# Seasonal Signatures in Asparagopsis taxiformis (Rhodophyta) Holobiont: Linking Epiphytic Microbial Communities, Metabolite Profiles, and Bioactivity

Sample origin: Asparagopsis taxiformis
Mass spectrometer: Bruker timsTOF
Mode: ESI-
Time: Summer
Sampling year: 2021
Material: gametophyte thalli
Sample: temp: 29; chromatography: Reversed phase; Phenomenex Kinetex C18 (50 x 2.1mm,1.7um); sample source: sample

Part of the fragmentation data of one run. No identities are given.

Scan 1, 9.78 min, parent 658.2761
312.2906|100

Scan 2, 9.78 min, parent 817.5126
126.9052|19,255.2323|16,281.2463|61,487.1732|15,492.3344|15,518.3336|16,815.4999|13,817.5105|100

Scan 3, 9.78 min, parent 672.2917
178.8653|8,264.0075|8,282.2805|20,284.2600|100,285.2641|34,448.2432|17,449.2517|15,468.2459|12,488.2464|13,512.2482|9,533.3500|8

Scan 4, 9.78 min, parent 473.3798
219.0862|19,387.2743|14,473.3860|100

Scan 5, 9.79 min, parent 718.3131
126.9044|24,255.2338|23,312.2899|100,313.2919|38,496.8884|17

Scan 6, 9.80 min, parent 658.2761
284.2617|61,285.2631|77,312.2877|100

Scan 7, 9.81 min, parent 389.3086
329.2877|100

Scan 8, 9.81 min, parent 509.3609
126.9046|100,175.0764|46

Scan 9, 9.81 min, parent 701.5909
312.2914|80,313.2952|15,456.2693|7,476.2730|13,477.2820|5,496.2811|16,497.2797|4,516.2881|8,517.2839|5,641.5717|100,642.5755|54,643.5752|19

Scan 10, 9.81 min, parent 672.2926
284.2599|100,285.2642|15,428.2391|12,448.2397|14,449.2489|10,468.2513|16,488.2541|16,535.3574|9

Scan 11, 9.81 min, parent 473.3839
473.3861|100

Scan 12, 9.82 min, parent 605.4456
126.9053|64,363.2154|35,605.4445|100

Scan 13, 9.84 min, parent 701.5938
312.2914|56,313.2916|15,456.2679|5,476.2755|9,496.2802|9,516.2854|9,641.5713|100,642.5735|48,643.5797|12

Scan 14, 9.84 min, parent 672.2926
124.0149|13,264.9915|24,282.2809|27,284.2596|100,284.9978|27,285.2620|20,428.2408|17,429.2457|17,448.2398|31,469.2236|13,531.3755|15

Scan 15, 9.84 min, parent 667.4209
532.3775|16,533.3702|21,667.4166|100

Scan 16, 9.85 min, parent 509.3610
363.1845|100

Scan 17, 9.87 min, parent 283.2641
265.2540|1,283.2637|100

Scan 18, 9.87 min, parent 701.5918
312.2905|45,313.2932|9,456.2663|4,476.2746|5,496.2830|5,516.2883|8,641.5721|100,642.5731|48,643.5717|14

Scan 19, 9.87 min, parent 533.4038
126.9043|6,473.3844|100,474.3866|27,475.3860|6

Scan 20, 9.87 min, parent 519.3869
387.2709|8,460.3748|6,473.3841|100,474.3880|66,475.3785|7

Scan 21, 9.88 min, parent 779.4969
617.4802|16,779.4984|100

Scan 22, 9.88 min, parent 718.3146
312.2901|100,313.2932|21,671.6019|8

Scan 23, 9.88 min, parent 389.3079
329.2893|100

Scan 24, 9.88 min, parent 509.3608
126.9052|49,363.1819|100

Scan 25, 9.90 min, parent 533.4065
126.9036|5,473.3846|100,474.3878|57,475.3846|8

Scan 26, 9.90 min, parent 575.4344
133.0555|11,241.2185|100,242.2199|23,333.2109|32,575.4315|98

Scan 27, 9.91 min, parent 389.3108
329.2896|100,330.2874|33

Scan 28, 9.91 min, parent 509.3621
433.2625|100

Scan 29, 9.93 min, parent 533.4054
126.9053|6,473.3844|100,474.3877|44,475.3849|5

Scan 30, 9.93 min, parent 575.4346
241.2157|100,333.2113|16,575.4355|61
